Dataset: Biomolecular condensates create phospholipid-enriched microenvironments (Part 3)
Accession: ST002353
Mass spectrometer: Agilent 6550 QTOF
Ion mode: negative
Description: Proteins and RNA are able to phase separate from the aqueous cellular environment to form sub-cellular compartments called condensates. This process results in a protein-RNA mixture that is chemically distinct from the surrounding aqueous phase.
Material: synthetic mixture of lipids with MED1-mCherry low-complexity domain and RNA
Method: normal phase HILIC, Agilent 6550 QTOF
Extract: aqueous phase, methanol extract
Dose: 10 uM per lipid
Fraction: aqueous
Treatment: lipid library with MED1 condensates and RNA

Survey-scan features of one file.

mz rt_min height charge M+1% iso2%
703.950 1.42 6.0e4 - - -
315.137 1.42 4.5e4 - - -
283.264 1.44 4.1e5 1 19 -
281.249 1.44 3.8e5 1 20 -
860.534 1.44 3.4e5 1 55 15
319.237 1.44 5.4e4 - - -
437.241 1.45 2.6e6 1 22 4
61.988 1.45 2.5e6 - - -
255.233 1.45 1.2e6 1 17 -
426.083 1.45 9.9e5 1 16 7
463.102 1.45 1.5e5 1 19 9
777.372 1.45 9.9e4 1 44 12
395.136 1.45 9.5e4 1 25 -
279.233 1.45 9.4e4 - - -
686.420 1.45 6.5e4 1 43 -
317.225 1.45 5.9e4 - - -
355.965 1.45 5.9e4 - - -
103.999 1.45 5.7e4 - - -
700.435 1.45 4.9e4 1 45 -
546.263 1.45 4.3e4 - - -
227.202 1.47 2.4e5 - - -
410.222 1.49 1.8e6 1 23 31
372.303 1.49 1.9e5 1 25 34
333.220 1.49 1.8e5 1 22 -
153.869 1.49 1.2e5 - - -
297.243 1.49 1.2e5 - - -
242.176 1.49 8.6e4 1 16 -
335.226 1.49 7.3e4 - - -
368.117 1.49 5.7e4 1 26 29
519.251 1.49 5.4e4 1 42 38
519.015 1.49 5.1e4 - - -
293.176 1.50 1.6e5 1 21 -
919.329 1.50 1.1e5 1 57 47
332.140 1.50 9.6e4 1 29 -
155.866 1.50 8.4e4 - - -
390.239 1.50 6.4e4 1 26 -
329.153 1.50 5.5e4 - - -
356.172 1.50 5.4e4 - - -
426.215 1.50 4.9e4 1 25 33
345.148 1.50 4.3e4 - - -
